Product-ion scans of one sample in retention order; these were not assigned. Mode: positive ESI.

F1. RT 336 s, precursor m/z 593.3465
Dominant [above 30% of base peak]: 180.1058; 303.1728
Intermediate [10-30%]: 181.1087; 343.1679
Minor [below 10%]: 124.0810; 304.1768; 305.1829; 344.1744; 345.1815; 462.2687; 468.2527; 469.2551; 470.2639; 591.3352

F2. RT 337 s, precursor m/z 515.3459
Dominant [above 30% of base peak]: 195.1035; 431.2488; 449.2599; 467.2696; 513.3255
Intermediate [10-30%]: 180.1070; 184.0782; 413.2415; 429.2299; 447.2435; 450.2617; 468.2722; 512.3356
Minor [below 10%]: 497.3256

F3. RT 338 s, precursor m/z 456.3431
Dominant [above 30% of base peak]: 85.0339; 121.1059; 135.1213; 144.1067; 149.1001; 277.2193
Intermediate [10-30%]: 107.0903; 147.1210; 149.1373; 259.2089; 278.2231; 361.2398; 379.2509; 449.2620

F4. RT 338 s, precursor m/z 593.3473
Dominant [above 30% of base peak]: 180.1059; 303.1732
Intermediate [10-30%]: 181.1099; 457.2579
Minor [below 10%]: 124.0804; 304.1756; 343.1688; 344.1754; 345.1815; 458.2608; 462.2683; 468.2494; 470.2632; 591.3333

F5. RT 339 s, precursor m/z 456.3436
Dominant [above 30% of base peak]: 85.0338; 121.1056; 135.1216; 144.1065; 277.2196
Intermediate [10-30%]: 133.1062; 147.1211; 149.1005; 149.1365; 161.1369; 259.2094; 278.2226; 361.2392; 379.2511

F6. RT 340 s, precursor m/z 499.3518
Dominant [above 30% of base peak]: 497.3227
Intermediate [10-30%]: 85.0336; 149.0983; 209.1184; 313.2188; 333.2423; 413.2601; 479.2767; 481.3294; 496.3507
Minor [below 10%]: 145.1065; 147.1207; 279.2386; 453.1787

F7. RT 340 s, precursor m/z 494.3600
Dominant [above 30% of base peak]: 85.0344; 123.0488; 149.1005; 333.2449
Intermediate [10-30%]: 144.1068; 149.0633; 189.1308; 305.2506; 334.2478; 435.2757; 436.2794; 492.3357
Minor [below 10%]: 159.1208; 491.3305

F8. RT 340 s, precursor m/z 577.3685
Dominant [above 30% of base peak]: 333.2447; 494.3502; 495.3513; 505.3355; 575.3408
Intermediate [10-30%]: 123.0490; 334.2477; 435.2751; 503.3190; 506.3409
Minor [below 10%]: 85.0340; 144.1064; 305.2510; 496.3545

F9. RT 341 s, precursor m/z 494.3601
Dominant [above 30% of base peak]: 85.0340; 123.0489; 149.1002; 333.2439
Intermediate [10-30%]: 121.1059; 144.1049; 147.1211; 171.1195; 189.1299; 203.1467; 305.2521; 334.2505; 435.2780; 492.3344

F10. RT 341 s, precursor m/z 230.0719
Dominant [above 30% of base peak]: 158.0642; 169.0557; 202.0359
Intermediate [10-30%]: 130.0343; 174.0413; 203.0380; 215.0443
Minor [below 10%]: 115.0577; 129.0746; 140.0552; 156.0840; 170.0630; 197.0878; 202.0712

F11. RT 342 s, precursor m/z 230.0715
Dominant [above 30% of base peak]: 158.0641; 169.0554; 202.0356
Intermediate [10-30%]: 130.0326; 156.0856; 174.0406; 197.0870; 203.0386; 215.0417
Minor [below 10%]: 170.0623; 184.0785; 186.0406; 196.0777; 202.0725

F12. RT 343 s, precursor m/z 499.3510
Dominant [above 30% of base peak]: 333.2412; 497.2872; 497.3257
Intermediate [10-30%]: 95.0910; 147.1201; 334.2481; 335.2505; 397.2607; 413.2699; 432.2583; 458.1528; 479.2771; 481.3363; 496.3528

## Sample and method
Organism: Mus musculus
MS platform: impact
Method: LC-MS C18 positive ESI, maXis Impact
Infection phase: post
Material: feces
Time: day 28 post-infection
Health: healthy
Extract: 50% methanol
Latitude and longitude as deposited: 32.84 N, 117.26 W
Treatment: uninfected control
Repository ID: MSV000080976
